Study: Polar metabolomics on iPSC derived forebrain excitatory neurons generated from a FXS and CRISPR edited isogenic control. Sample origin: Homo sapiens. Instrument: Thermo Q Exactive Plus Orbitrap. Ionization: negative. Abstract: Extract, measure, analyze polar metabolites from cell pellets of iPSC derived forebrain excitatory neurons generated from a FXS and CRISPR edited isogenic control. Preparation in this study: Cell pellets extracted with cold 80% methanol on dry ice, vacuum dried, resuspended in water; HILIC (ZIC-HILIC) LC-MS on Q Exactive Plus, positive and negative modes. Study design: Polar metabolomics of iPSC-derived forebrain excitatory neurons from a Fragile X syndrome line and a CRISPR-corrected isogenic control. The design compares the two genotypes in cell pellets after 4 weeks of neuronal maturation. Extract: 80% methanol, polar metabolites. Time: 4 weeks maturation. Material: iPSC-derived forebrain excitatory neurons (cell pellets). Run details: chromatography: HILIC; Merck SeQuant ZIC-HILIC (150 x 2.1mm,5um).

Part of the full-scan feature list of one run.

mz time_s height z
173.957 385 7.1e4 -
156.942 385 6.1e4 -
168.049 385 5.5e4 -
199.037 385 4.5e4 -
212.057 387 5.0e4 -
122.054 387 4.7e4 -
180.957 387 4.4e4 -
80.010 387 4.3e4 -
262.908 387 3.6e4 -
124.039 387 3.6e4 -
167.057 388 9.0e4 -
122.966 388 6.3e4 -
71.012 388 4.3e4 -
164.065 390 4.7e4 -
140.977 390 3.5e4 -
129.018 392 1.1e5 -
201.049 392 7.0e4 -
191.019 392 4.6e4 -
203.013 392 4.6e4 -
151.025 394 7.9e4 -
165.018 394 7.3e4 -
173.056 394 5.0e4 -
174.030 394 5.0e4 -
197.057 394 4.8e4 -
115.003 394 4.5e4 -
188.939 394 3.8e4 -
137.071 394 3.7e4 -
136.039 394 3.3e4 -
214.054 394 3.2e4 -
154.946 395 2.1e5 -
187.097 395 1.2e5 -
156.063 395 8.6e4 -
143.070 395 5.9e4 -
174.061 395 4.9e4 -
186.113 395 4.4e4 -
244.120 395 4.1e4 -
195.067 395 3.7e4 -
116.066 397 1.6e5 -
238.128 397 9.8e4 -
152.995 397 7.1e4 -
116.110 397 6.1e4 -
312.012 397 5.0e4 -
158.126 397 4.7e4 -
262.029 397 4.5e4 -
297.153 397 4.0e4 -
135.970 398 8.0e4 -
281.151 398 4.5e4 -
290.037 398 4.2e4 -
289.071 398 3.9e4 -
146.965 400 2.4e5 -
416.098 400 1.9e5 1
123.901 400 1.1e5 -
232.924 400 1.1e5 -
259.073 400 1.0e5 -
468.130 400 9.5e4 -
235.074 400 5.7e4 -
90.932 400 4.9e4 -
136.990 400 4.5e4 -
192.066 400 4.2e4 -
141.020 400 3.7e4 -
218.068 401 6.0e4 -
211.097 401 5.2e4 -
187.081 401 5.1e4 -
215.056 401 4.7e4 -
123.030 401 4.3e4 -
270.111 401 3.6e4 -
215.104 401 3.2e4 -
253.117 403 1.2e5 -
117.068 403 1.0e5 -
206.046 403 8.4e4 -
84.019 403 8.0e4 -
116.083 403 7.5e4 -
116.111 403 5.9e4 -
190.061 403 5.4e4 -
108.044 403 4.7e4 -
137.054 403 4.5e4 -
153.066 403 4.1e4 -
124.039 403 3.8e4 -
189.089 403 3.8e4 -
133.991 403 3.7e4 -
140.977 403 3.6e4 -
84.027 403 3.5e4 -
94.003 404 1.5e5 -
117.020 404 1.4e5 -
116.075 404 1.3e5 -
115.014 404 7.7e4 -
149.035 404 6.8e4 -
170.118 404 6.4e4 -
97.003 404 6.1e4 -
201.089 404 5.9e4 -
219.088 404 5.8e4 -
136.014 404 5.5e4 -
119.035 404 5.4e4 -
147.055 404 5.1e4 -
116.034 404 4.8e4 -
214.109 404 4.6e4 -
112.050 404 4.6e4 -
144.066 404 4.5e4 -
208.062 404 4.5e4 -
149.082 404 4.3e4 -
